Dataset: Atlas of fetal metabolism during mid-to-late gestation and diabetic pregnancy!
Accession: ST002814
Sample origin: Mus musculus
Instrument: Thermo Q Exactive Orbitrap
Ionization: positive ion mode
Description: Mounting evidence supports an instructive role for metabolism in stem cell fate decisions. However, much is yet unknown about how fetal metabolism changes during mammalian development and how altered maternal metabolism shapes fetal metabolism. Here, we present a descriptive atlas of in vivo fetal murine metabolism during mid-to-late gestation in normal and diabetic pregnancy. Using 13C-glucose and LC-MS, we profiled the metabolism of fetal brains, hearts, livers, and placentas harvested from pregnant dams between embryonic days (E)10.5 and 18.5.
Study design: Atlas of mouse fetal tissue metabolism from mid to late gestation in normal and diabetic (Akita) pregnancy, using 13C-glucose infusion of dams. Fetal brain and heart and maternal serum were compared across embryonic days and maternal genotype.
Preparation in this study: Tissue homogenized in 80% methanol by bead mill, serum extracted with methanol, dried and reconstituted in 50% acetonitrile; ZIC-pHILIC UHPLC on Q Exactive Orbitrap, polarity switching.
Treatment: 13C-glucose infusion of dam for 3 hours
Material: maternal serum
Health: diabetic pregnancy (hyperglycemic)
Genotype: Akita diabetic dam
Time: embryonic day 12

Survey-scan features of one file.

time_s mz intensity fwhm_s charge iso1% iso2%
1400 220.1323 4.7e4 47 - - -
1400 212.1732 2.8e4 25 - - -
1400 616.1737 2.2e4 58 1 33 -
1400 214.1793 1.4e4 57 - - -
1400 184.1689 1.3e4 58 - - -
1400 181.1328 1.3e4 40 - - -
1400 195.1850 1.1e4 37 - - -
1400 181.1693 1.1e4 17 - - -
1400 194.1534 1.1e4 13 - - -
1400 230.1166 8.4e3 17 - - -
1400 240.1949 7.3e3 17 - - -
1400 179.1059 6.7e3 270 - - -
1400 193.1693 6.6e3 14 - - -
1404 274.2728 1.8e5 44 1 18 -
1404 246.2417 1.0e5 44 1 13 -
1404 169.1330 3.9e4 57 - - -
1404 202.1220 3.5e4 21 - - -
1404 218.2106 3.3e4 51 - - -
1404 158.0959 2.1e4 51 - - -
1404 144.0803 1.2e4 41 - - -
1404 162.0908 1.1e4 37 - - -
1404 136.1116 9.7e3 55 - - -
1404 168.1377 7.8e3 193 - - -
1404 245.2003 6.8e3 13 - - -
1407 122.0598 5.5e4 25 - - -
1407 315.0783 4.0e4 62 - - -
1407 219.1483 9.4e3 49 - - -
1407 642.5997 4.9e3 32 - - -
1411 147.0759 1.1e4 150 - - -
1411 147.0547 5.3e3 46 - - -
1415 138.0657 1.3e4 73 - - -
1415 270.3141 5.9e3 35 - - -
1418 242.2830 1.8e4 50 - - -
1418 205.1175 3.5e3 21 - - -
1418 160.9007 3.5e3 50 - - -
1418 258.2779 3.4e3 36 - - -
1422 91.0544 4.2e3 61 - - -
1425 214.2519 1.5e4 63 - - -
1425 212.1152 7.0e3 43 - - -
1429 180.9809 4.0e3 75 - - -
